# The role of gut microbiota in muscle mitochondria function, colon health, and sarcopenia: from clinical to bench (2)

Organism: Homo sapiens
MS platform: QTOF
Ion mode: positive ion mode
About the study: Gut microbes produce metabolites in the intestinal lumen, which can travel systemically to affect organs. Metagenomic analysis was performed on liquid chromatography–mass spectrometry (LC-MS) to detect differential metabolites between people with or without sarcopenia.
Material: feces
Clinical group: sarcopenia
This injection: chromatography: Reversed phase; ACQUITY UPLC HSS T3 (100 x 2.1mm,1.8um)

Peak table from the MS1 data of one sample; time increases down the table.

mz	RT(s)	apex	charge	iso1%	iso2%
772.867	337	3.8e2	-	-	-
941.815	337	3.6e2	-	-	-
954.062	337	3.6e2	-	-	-
645.735	337	3.6e2	-	-	-
758.842	337	2.9e2	-	-	-
771.474	337	1.2e3	-	-	-
771.275	337	1.2e3	-	-	-
959.584	337	9.6e2	2	84	-
772.267	337	9.0e2	-	-	-
960.824	337	7.7e2	-	-	-
958.593	337	7.6e2	-	-	-
958.344	337	7.3e2	2	74	-
771.676	337	6.9e2	-	-	-
772.667	337	6.9e2	-	-	-
770.484	337	6.8e2	-	-	-
969.600	337	6.8e2	-	-	-
772.069	337	6.8e2	-	-	-
762.270	337	6.7e2	-	-	-
775.460	337	5.5e2	-	-	-
770.685	337	5.5e2	-	-	-
969.349	337	5.5e2	2	100	-
780.679	337	5.2e2	-	-	-
771.876	337	4.8e2	-	-	-
773.458	337	4.3e2	-	-	-
770.884	337	4.0e2	-	-	-
782.261	337	4.0e2	-	-	-
761.277	337	4.0e2	-	-	-
780.080	338	1.2e3	-	-	-
780.281	338	1.1e3	-	-	-
788.885	338	9.5e2	-	-	-
779.289	338	8.9e2	-	-	-
970.591	338	8.9e2	2	73	-
780.482	338	8.8e2	-	-	-
781.271	338	8.4e2	-	-	-
772.466	338	8.2e2	-	-	-
781.073	338	7.8e2	-	-	-
779.881	338	6.9e2	-	-	-
780.874	338	6.4e2	-	-	-
781.473	338	5.9e2	-	-	-
980.607	338	5.8e2	-	-	-
